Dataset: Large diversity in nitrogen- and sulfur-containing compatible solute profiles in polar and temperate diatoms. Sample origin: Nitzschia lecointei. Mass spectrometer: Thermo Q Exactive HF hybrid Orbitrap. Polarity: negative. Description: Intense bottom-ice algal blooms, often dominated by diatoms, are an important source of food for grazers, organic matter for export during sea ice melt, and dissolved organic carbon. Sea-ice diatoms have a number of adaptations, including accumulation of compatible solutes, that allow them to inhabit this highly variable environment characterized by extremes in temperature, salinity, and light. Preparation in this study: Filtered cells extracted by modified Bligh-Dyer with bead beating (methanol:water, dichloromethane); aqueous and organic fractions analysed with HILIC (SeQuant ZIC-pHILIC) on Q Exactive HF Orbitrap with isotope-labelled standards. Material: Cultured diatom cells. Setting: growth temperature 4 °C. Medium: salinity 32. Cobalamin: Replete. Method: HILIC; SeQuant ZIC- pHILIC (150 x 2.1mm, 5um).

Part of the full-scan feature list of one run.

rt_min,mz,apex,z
18.58,65.013,1.5e6,-
18.58,92.024,1.0e6,-
18.58,136.051,9.2e5,-
18.61,61.000,1.0e6,-
18.63,96.959,1.8e6,-
18.71,109.040,2.0e6,-
18.71,131.035,8.2e5,-
18.72,60.983,1.1e6,-
18.77,60.967,9.7e5,-
18.78,60.999,8.2e5,-
18.83,173.104,6.0e6,1
18.84,109.040,2.1e6,-
18.84,122.035,8.2e5,-
18.90,61.000,1.2e6,-
18.93,131.082,1.9e6,-
19.05,60.983,1.1e6,-
19.08,109.040,2.4e6,1
19.10,122.035,7.7e5,-
19.13,60.967,1.1e6,-
19.13,60.983,9.7e5,-
19.13,61.017,8.0e5,-
19.22,145.051,1.2e6,-
19.22,131.035,8.5e5,-
19.22,134.035,7.6e5,-
19.24,65.013,1.3e6,-
19.35,96.959,1.6e6,-
19.35,60.967,7.4e5,-
19.38,90.970,1.2e6,-
19.39,61.000,1.2e6,-
19.41,60.983,1.1e6,-
19.53,60.983,1.1e6,-
19.55,107.035,3.2e6,-
19.66,60.983,1.1e6,-
19.70,61.000,1.2e6,-
19.83,107.036,1.3e6,1
19.86,107.035,3.0e6,-
19.86,91.029,1.6e6,-
19.86,145.051,1.4e6,-
19.86,122.035,9.5e5,-
19.86,66.009,8.7e5,-
19.86,134.035,7.9e5,-
19.87,60.983,1.2e6,-
19.97,96.959,1.6e6,-
19.98,68.013,1.3e6,-
19.98,136.051,1.0e6,-
19.98,82.029,8.1e5,-
20.03,60.983,1.1e6,-
20.14,60.983,1.0e6,-
20.22,83.024,2.3e6,-
20.25,61.001,1.3e6,-
20.35,107.035,2.5e6,-
20.58,60.983,1.2e6,-
20.69,106.040,1.1e7,-
20.69,107.035,4.4e6,-
20.69,145.051,1.9e6,-
20.69,132.056,1.8e6,-
20.69,136.051,1.4e6,1
20.69,122.035,1.4e6,-
20.69,163.062,1.1e6,-
20.69,120.056,8.5e5,-
20.72,60.983,1.1e6,-
20.74,74.993,1.4e6,-
20.76,60.967,1.5e6,-
20.76,107.036,1.2e6,-
20.77,61.017,1.0e6,-
20.83,83.024,3.5e6,1
20.83,65.013,1.6e6,-
20.83,66.009,1.0e6,-
20.85,68.013,1.5e6,-
20.85,134.035,1.0e6,-
20.90,94.979,1.4e6,-
20.91,60.983,1.3e6,-
20.95,61.000,1.2e6,-
20.95,60.967,8.5e5,-
20.99,60.984,1.0e6,-
21.06,118.040,8.1e5,-
21.15,65.013,1.7e6,-
21.17,122.035,1.1e6,-
21.17,121.051,8.3e5,-
21.20,61.001,1.3e6,-
21.26,80.964,7.4e5,-
21.28,60.008,1.9e6,1
21.29,156.012,9.3e6,-
21.34,90.970,1.3e6,-
21.39,61.001,1.2e6,-
21.44,329.206,8.1e5,-
21.47,60.983,1.0e6,-
21.52,107.035,3.8e6,-
21.52,145.051,1.6e6,-
21.52,163.062,1.1e6,-
21.52,120.056,8.6e5,-
21.53,148.051,1.5e6,-
21.53,105.045,9.0e5,-
21.55,119.024,1.9e6,-
